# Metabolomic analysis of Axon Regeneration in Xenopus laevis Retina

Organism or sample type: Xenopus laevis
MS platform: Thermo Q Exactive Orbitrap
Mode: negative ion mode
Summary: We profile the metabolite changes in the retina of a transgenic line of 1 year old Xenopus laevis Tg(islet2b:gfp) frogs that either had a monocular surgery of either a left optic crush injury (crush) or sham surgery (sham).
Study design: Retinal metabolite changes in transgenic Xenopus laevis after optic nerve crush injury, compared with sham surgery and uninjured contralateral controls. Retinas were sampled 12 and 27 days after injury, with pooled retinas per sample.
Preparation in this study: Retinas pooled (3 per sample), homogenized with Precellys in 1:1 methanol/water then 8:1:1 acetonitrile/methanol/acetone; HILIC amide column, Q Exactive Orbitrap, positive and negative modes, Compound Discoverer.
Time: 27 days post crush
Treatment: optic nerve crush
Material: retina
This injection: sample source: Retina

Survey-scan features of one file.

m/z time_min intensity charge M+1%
227.7940 5.54 5.7e4 1 6
184.8861 5.54 4.9e4 - -
128.8772 5.54 4.8e4 - -
305.9637 5.54 3.8e4 - -
157.8625 5.54 3.7e4 - -
194.9150 5.54 3.3e4 - -
163.8463 5.54 3.0e4 - -
186.8831 5.54 2.8e4 - -
192.9285 5.54 2.6e4 - -
178.8150 5.54 2.2e4 - -
229.8842 5.54 2.2e4 - -
326.9040 5.54 2.1e4 - -
250.8844 5.54 2.0e4 - -
189.9204 5.54 1.7e4 - -
182.9880 5.54 1.7e4 - -
316.8750 5.54 1.4e4 - -
231.8813 5.54 1.3e4 - -
272.9320 5.54 1.2e4 - -
135.9120 5.54 1.1e4 - -
169.8328 5.54 1.1e4 - -
177.8648 5.54 1.1e4 - -
210.0711 5.54 1.1e4 - -
170.8326 5.54 9.6e3 - -
87.7106 5.54 9.6e3 - -
196.9467 5.54 9.0e3 - -
160.8432 5.56 2.1e5 1 16
137.0081 5.56 4.0e4 - -
176.8168 5.56 1.5e4 - -
157.8717 5.58 8.5e4 - -
102.9557 5.59 6.9e4 - -
386.0750 5.59 9.6e3 - -
286.0812 5.61 1.8e5 - -
132.8705 5.61 1.5e4 - -
344.9793 5.61 1.4e4 - -
155.8734 5.63 2.4e5 - -
135.9700 5.63 4.2e4 - -
157.8704 5.63 4.1e4 - -
129.9748 5.65 1.8e4 - -
116.9274 5.66 1.4e5 - -
68.9944 5.66 1.5e4 - -
151.8888 5.66 9.2e3 - -
168.9887 5.66 9.0e3 - -
134.8650 5.68 1.3e5 - -
174.0940 5.72 2.6e4 - -
162.8383 5.72 1.5e4 - -
100.0028 5.72 1.5e4 - -
188.8970 5.72 9.9e3 - -
262.9763 5.72 9.5e3 - -
102.9556 5.73 1.7e5 - -
115.9196 5.73 1.6e5 - -
189.9206 5.73 1.2e5 - -
82.9706 5.73 1.1e5 - -
248.9605 5.73 1.1e5 1 5
186.1031 5.73 1.0e5 1 11
84.9499 5.73 1.0e5 - -
160.9175 5.73 9.2e4 - -
170.9435 5.73 8.9e4 - -
132.9224 5.73 7.5e4 - -
99.9246 5.73 6.6e4 - -
135.9700 5.73 6.5e4 - -
145.9227 5.73 6.4e4 1 10
179.8917 5.73 6.1e4 - -
238.9316 5.73 5.9e4 - -
104.9527 5.73 5.7e4 - -
173.0844 5.73 5.7e4 - -
150.9407 5.73 5.4e4 - -
148.0065 5.73 4.5e4 - -
381.1604 5.73 4.2e4 1 21
131.9146 5.73 3.9e4 - -
250.1117 5.73 3.7e4 - -
128.9586 5.73 3.7e4 - -
316.9481 5.73 3.5e4 - -
172.0842 5.73 3.4e4 - -
127.0002 5.73 3.3e4 - -
206.0125 5.73 3.2e4 - -
172.9405 5.73 3.2e4 - -
222.0801 5.73 3.2e4 1 14
236.0959 5.73 3.0e4 - -
192.0508 5.73 3.0e4 - -
218.9631 5.73 3.0e4 - -
254.1247 5.73 2.9e4 1 14
142.9280 5.73 2.9e4 - -
231.0709 5.73 2.9e4 1 15
306.9194 5.73 2.7e4 - -
117.9276 5.73 2.6e4 - -
129.9748 5.73 2.6e4 - -
92.9268 5.73 2.5e4 - -
152.8857 5.73 2.2e4 - -
126.9040 5.73 2.1e4 - -
181.8887 5.73 2.1e4 - -
135.8938 5.73 2.0e4 - -
162.9021 5.73 2.0e4 - -
194.9882 5.73 1.9e4 - -
228.9027 5.73 1.9e4 - -
174.9333 5.73 1.9e4 - -
174.9553 5.73 1.8e4 - -
160.9148 5.73 1.7e4 - -
158.9382 5.73 1.6e4 - -
384.9357 5.73 1.6e4 - -
152.9377 5.73 1.5e4 - -
94.9239 5.73 1.5e4 - -
145.9304 5.73 1.5e4 - -
190.9207 5.73 1.5e4 - -
240.9287 5.73 1.4e4 - -
208.9342 5.73 1.4e4 - -
95.9155 5.73 1.3e4 - -
374.9068 5.73 1.3e4 - -
182.0220 5.73 1.3e4 - -
88.0027 5.73 1.3e4 - -
296.8905 5.73 1.3e4 - -
230.8998 5.73 1.2e4 - -
142.9808 5.73 1.2e4 - -
264.1356 5.73 1.2e4 - -
244.0957 5.73 1.1e4 - -
242.9435 5.73 1.1e4 - -
161.9176 5.73 1.0e4 - -
219.0904 5.73 1.0e4 - -
146.0450 5.73 9.6e3 - -
164.8992 5.73 9.6e3 - -
150.8886 5.75 7.0e4 - -
136.8907 5.75 5.7e4 - -
114.9329 5.75 1.1e4 - -
194.9054 5.75 9.9e3 - -
212.9788 5.80 2.4e4 - -
135.8937 5.80 1.4e4 - -
102.9556 5.84 4.6e4 - -
135.9699 5.86 2.1e4 - -
84.9499 5.86 1.9e4 - -
134.8936 5.89 2.4e5 - -
115.9196 5.89 1.3e5 - -
132.9224 5.89 6.3e4 - -
214.1346 5.89 4.2e4 - -
189.9205 5.89 3.6e4 - -
135.8938 5.89 2.6e4 - -
99.9246 5.89 2.6e4 - -
131.9146 5.89 2.0e4 - -
128.9585 5.89 1.5e4 - -
100.0028 5.89 1.4e4 - -
219.9915 5.89 1.4e4 - -
115.9196 5.94 7.6e4 - -
150.8886 5.94 2.7e4 - -
134.8640 5.94 1.3e4 - -
180.9724 5.98 1.4e5 - -
82.9528 5.98 1.0e5 - -
209.0676 5.98 6.7e4 - -
136.8907 5.98 3.9e4 - -
214.1346 5.98 3.7e4 - -
186.1030 5.98 3.4e4 - -
200.1188 5.98 2.8e4 - -
231.0708 5.98 1.6e4 - -
129.9747 5.98 1.5e4 - -
374.9067 5.98 9.4e3 - -
80.9736 6.00 1.8e5 - -
102.9556 6.00 8.6e4 - -
381.1603 6.00 3.0e4 1 20
104.9527 6.00 2.9e4 - -
128.9585 6.00 1.4e4 - -
296.8904 6.00 1.0e4 - -
94.9238 6.00 8.9e3 - -
132.8668 6.03 2.0e5 - -
155.8733 6.05 1.3e5 1 1
136.8609 6.07 4.5e4 - -
186.1030 6.07 2.9e4 - -
84.9499 6.07 2.4e4 - -
136.8611 6.08 6.8e4 - -
135.9700 6.08 3.2e4 - -
173.0844 6.08 1.6e4 - -
218.9631 6.08 1.1e4 - -
129.9747 6.08 1.1e4 - -
172.0838 6.08 1.1e4 - -
222.7902 6.08 1.1e4 - -
224.8032 6.08 1.0e4 - -
180.9724 6.10 1.6e5 - -
138.8591 6.10 3.4e4 - -
190.9279 6.10 3.2e4 - -
157.8703 6.10 2.7e4 - -
172.9405 6.10 1.2e4 - -
221.8001 6.12 1.3e4 - -
134.8647 6.14 2.4e5 - -
123.9010 6.14 6.1e4 - -
223.7983 6.14 4.1e4 - -
125.8992 6.14 2.6e4 - -
225.7955 6.14 2.6e4 - -
125.8980 6.14 1.7e4 - -
164.8353 6.15 2.9e4 - -
160.8412 6.19 1.1e5 1 2
170.8701 6.19 2.8e4 - -
258.9160 6.19 1.7e4 - -
172.8671 6.19 1.6e4 - -
326.9035 6.19 9.7e3 - -
102.9556 6.29 1.6e4 - -
180.9724 6.33 6.1e4 - -
160.8412 6.34 8.4e4 - -
162.8382 6.34 8.1e4 - -
80.9736 6.34 5.1e4 - -
190.9279 6.34 3.2e4 - -
248.9604 6.34 3.0e4 1 5
164.8353 6.34 2.7e4 - -
102.9556 6.34 2.4e4 - -
170.8701 6.34 2.2e4 - -
132.8668 6.34 1.9e4 - -
82.9706 6.34 1.8e4 - -
170.9435 6.34 1.7e4 - -
180.8989 6.34 1.6e4 - -
258.9160 6.34 1.6e4 - -
105.0181 6.34 1.5e4 - -
92.0058 6.34 1.2e4 - -
172.8671 6.38 1.2e4 - -
80.9736 6.52 5.1e4 - -
102.9556 6.52 3.0e4 - -
105.0181 6.52 1.7e4 - -
92.0058 6.52 1.3e4 - -
112.9844 6.62 1.8e5 - -
316.9480 6.62 1.3e4 - -
180.9724 6.78 7.2e4 1 4
238.9316 6.78 2.0e4 - -
170.9435 6.78 1.9e4 - -
132.8668 6.78 1.7e4 - -
134.8639 6.78 1.0e4 - -
127.0002 6.78 9.3e3 - -
112.9845 6.83 2.2e5 - -
180.9724 6.83 5.3e4 - -
104.9527 6.83 9.1e3 - -
162.8383 6.97 4.1e4 - -
82.9706 6.97 1.7e4 - -
112.9845 7.01 1.5e5 - -
160.8412 7.01 6.5e4 - -
80.9736 7.01 4.1e4 - -
92.0058 7.01 1.2e4 - -
160.8412 7.08 1.3e5 - -
162.8383 7.08 1.3e5 - -
164.8353 7.08 4.3e4 - -
190.9279 7.08 4.2e4 - -
172.0873 7.08 4.0e4 - -
170.8701 7.08 2.7e4 - -
132.8668 7.08 2.2e4 - -
172.8672 7.08 1.8e4 - -
180.8990 7.08 1.5e4 - -
189.9309 7.08 9.4e3 - -
258.9160 7.11 1.6e4 - -
134.8638 7.11 1.5e4 - -
162.8383 7.18 1.0e5 1 3
134.8638 7.18 1.6e4 - -
112.9845 7.29 2.4e5 - -
160.8412 7.29 1.3e5 - -
162.8382 7.29 1.1e5 - -
180.9724 7.29 5.5e4 - -
172.0872 7.29 4.8e4 - -
164.8353 7.29 3.7e4 - -
80.9736 7.29 3.6e4 - -
248.9604 7.29 2.6e4 - -
170.8701 7.29 2.1e4 - -
102.9556 7.29 2.1e4 - -
134.8638 7.29 1.9e4 - -
170.9434 7.29 1.6e4 - -
316.9480 7.29 1.3e4 - -
238.9315 7.29 1.3e4 - -
172.8671 7.29 1.3e4 - -
134.8650 7.29 1.2e4 - -
92.0058 7.29 8.8e3 - -
91.0024 7.36 2.0e5 - -
80.9736 7.41 5.2e4 - -
180.9724 7.41 3.6e4 - -
102.9556 7.41 2.6e4 - -
82.9706 7.41 2.0e4 - -
208.0643 7.41 1.9e4 - -
92.0058 7.41 1.3e4 - -
170.9435 7.41 1.1e4 - -
82.9529 7.41 9.6e3 - -
164.8353 7.41 8.7e3 - -
112.9844 7.57 3.8e4 - -
80.9736 7.60 3.5e4 - -
82.9706 7.60 1.1e4 - -
162.8383 7.65 3.0e4 - -
160.8412 7.65 2.9e4 - -
164.8354 7.65 9.2e3 - -
91.0024 7.69 4.9e4 - -
180.9724 7.69 2.8e4 1 3
172.0873 7.71 3.1e4 1 12
80.9736 7.71 2.8e4 - -
102.9556 7.71 1.7e4 - -
248.9605 7.71 1.4e4 - -
208.0643 7.71 1.4e4 - -
132.8668 7.71 1.3e4 - -
82.9706 7.71 9.9e3 - -
112.9845 7.72 1.2e5 1 2
80.9736 7.79 1.9e4 - -
132.8668 7.86 1.1e4 - -
162.8382 7.88 5.1e4 - -
80.9736 7.88 1.7e4 - -
164.8352 7.88 1.6e4 - -
91.0024 7.91 1.7e5 1 5
160.8412 7.91 1.5e5 - -
180.9724 7.91 3.4e4 - -
190.9279 7.91 2.8e4 - -
248.9605 7.91 1.7e4 - -
134.8640 7.91 1.6e4 - -
172.8672 7.91 1.2e4 - -
258.9160 7.91 1.0e4 - -
134.8650 7.91 9.8e3 - -
170.9435 7.91 8.9e3 - -
102.9556 7.95 1.2e4 - -
105.0181 7.95 9.2e3 - -
162.8383 8.00 1.4e5 - -
160.8412 8.00 1.2e5 1 3
164.8353 8.00 3.8e4 - -
132.8668 8.00 2.1e4 - -
170.8701 8.00 1.8e4 - -
180.8990 8.00 9.6e3 - -
160.8412 8.07 5.3e4 - -
162.8382 8.07 4.9e4 - -
80.9736 8.07 2.4e4 - -
180.9724 8.07 1.5e4 - -
91.0024 8.14 1.0e5 - -
80.9736 8.14 1.2e4 - -
112.9845 8.25 1.2e5 - -
160.8412 8.26 1.2e5 - -
162.8383 8.26 1.2e5 1 2
132.8668 8.26 2.4e4 - -
190.9279 8.26 1.8e4 - -
170.8701 8.26 1.5e4 - -
80.9736 8.30 3.7e4 - -
160.8412 8.39 1.1e5 - -
162.8383 8.39 1.0e5 - -
180.9724 8.39 3.4e4 1 4
164.8353 8.39 3.2e4 - -
105.0181 8.39 3.0e4 - -
132.8668 8.39 2.9e4 - -
82.9706 8.39 2.7e4 - -
208.0643 8.39 2.4e4 - -
134.8639 8.39 1.9e4 - -
92.0058 8.39 1.8e4 - -
190.9279 8.39 1.2e4 - -
170.8701 8.39 1.2e4 - -
92.9267 8.39 9.5e3 - -
170.9435 8.40 9.5e3 - -
80.9736 8.56 4.6e4 - -
102.9556 8.56 2.1e4 - -
134.8639 8.56 1.7e4 - -
82.9528 8.56 9.5e3 - -
91.0024 8.58 1.6e5 1 10
162.8383 8.60 9.9e4 - -
160.8412 8.60 9.8e4 - -
172.0873 8.60 5.4e4 1 9
180.9724 8.60 4.6e4 - -
105.0182 8.60 3.8e4 - -
132.8668 8.60 2.9e4 - -
164.8353 8.60 2.7e4 - -
82.9706 8.60 2.4e4 - -
248.9605 8.60 2.0e4 - -
170.9435 8.60 1.5e4 - -
208.9342 8.60 1.4e4 - -
92.9268 8.60 1.2e4 - -
238.9316 8.60 9.0e3 - -
94.9239 8.60 8.9e3 - -
316.9481 8.60 8.8e3 - -
160.8412 8.70 6.2e4 - -
162.8383 8.70 5.8e4 - -
80.9736 8.70 4.3e4 - -
172.0873 8.70 3.1e4 - -
180.9724 8.70 2.2e4 - -
82.9707 8.70 1.9e4 - -
164.8353 8.70 1.8e4 - -
92.0058 8.70 9.3e3 - -
170.9435 8.70 9.0e3 - -
102.9556 8.79 1.2e4 - -
160.8412 8.80 5.0e4 - -
180.9724 8.80 1.9e4 - -
132.8668 8.80 1.2e4 - -
112.9845 8.93 1.5e5 - -
162.8383 8.93 7.2e4 - -
160.8412 8.93 7.0e4 - -
80.9736 8.93 5.0e4 - -
180.9724 8.93 3.0e4 - -
208.0643 8.93 2.0e4 - -
164.8354 8.93 2.0e4 - -
102.9556 8.93 1.7e4 - -
82.9706 8.93 1.6e4 - -
248.9605 8.93 1.4e4 - -
208.9342 8.93 9.6e3 - -
80.9736 9.00 3.0e4 - -
162.8383 9.00 2.6e4 - -
160.8412 9.00 2.4e4 - -
162.8382 9.07 1.8e4 - -
112.9845 9.08 1.4e5 1 2
160.8412 9.08 5.6e4 - -
80.9736 9.08 5.1e4 - -
105.0181 9.08 3.3e4 - -
180.9724 9.08 2.5e4 - -
208.0643 9.08 2.0e4 - -
164.8353 9.08 1.8e4 - -
158.9777 9.08 1.8e4 - -
92.0058 9.08 1.3e4 - -
82.9528 9.08 1.1e4 - -
248.9605 9.08 9.5e3 - -
80.9736 9.24 2.7e4 - -
82.9706 9.24 8.7e3 - -
112.9845 9.26 1.4e5 1 2
105.0182 9.26 3.9e4 - -
180.9724 9.26 2.6e4 - -
